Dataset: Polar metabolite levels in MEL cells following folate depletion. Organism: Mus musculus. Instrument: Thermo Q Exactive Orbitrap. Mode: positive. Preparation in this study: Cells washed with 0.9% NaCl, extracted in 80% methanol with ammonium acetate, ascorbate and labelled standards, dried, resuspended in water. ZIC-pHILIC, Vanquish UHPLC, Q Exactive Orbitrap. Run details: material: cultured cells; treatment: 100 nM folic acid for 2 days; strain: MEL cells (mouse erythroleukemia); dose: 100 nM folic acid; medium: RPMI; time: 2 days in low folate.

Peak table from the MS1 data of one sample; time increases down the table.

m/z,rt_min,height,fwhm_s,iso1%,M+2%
195.968,10.99,9.8e4,23,-,-
203.053,10.99,8.0e4,14,-,-
227.115,10.99,7.7e4,14,-,-
290.269,10.99,6.9e4,39,-,-
525.030,11.01,3.4e5,14,14,-
336.105,11.01,8.1e4,23,-,-
338.341,11.03,8.6e5,72,-,-
230.042,11.03,7.6e5,14,-,-
546.999,11.03,7.6e5,14,25,21
560.925,11.03,6.8e5,16,-,-
139.018,11.03,4.7e5,21,-,-
291.047,11.03,3.2e5,14,-,-
237.015,11.03,3.1e5,18,-,-
260.044,11.03,3.1e5,9,-,-
567.969,11.03,2.9e5,16,-,-
710.035,11.03,2.8e5,11,-,-
553.060,11.03,2.8e5,16,-,-
136.059,11.03,2.4e5,16,-,-
123.040,11.03,2.3e5,18,-,-
567.932,11.03,2.2e5,14,-,-
551.952,11.03,2.2e5,16,-,-
563.960,11.03,2.0e5,9,-,-
274.040,11.03,2.0e5,17,-,-
935.032,11.03,1.7e5,11,-,-
726.012,11.03,1.5e5,9,-,-
450.019,11.03,1.4e5,26,-,-
277.199,11.03,1.2e5,170,-,-
126.999,11.03,1.1e5,16,-,-
140.997,11.03,1.1e5,11,-,-
203.007,11.03,1.0e5,25,-,-
370.098,11.03,9.8e4,14,-,-
611.977,11.03,9.5e4,16,-,-
349.197,11.03,8.8e4,16,-,-
240.142,11.03,8.0e4,184,-,-
269.211,11.03,7.2e4,131,-,-
140.995,11.03,7.0e4,9,-,-
184.133,11.03,6.7e4,11,-,-
293.991,11.05,8.0e4,14,-,-
507.627,11.05,7.0e4,11,-,-
794.059,11.06,7.2e5,11,17,-
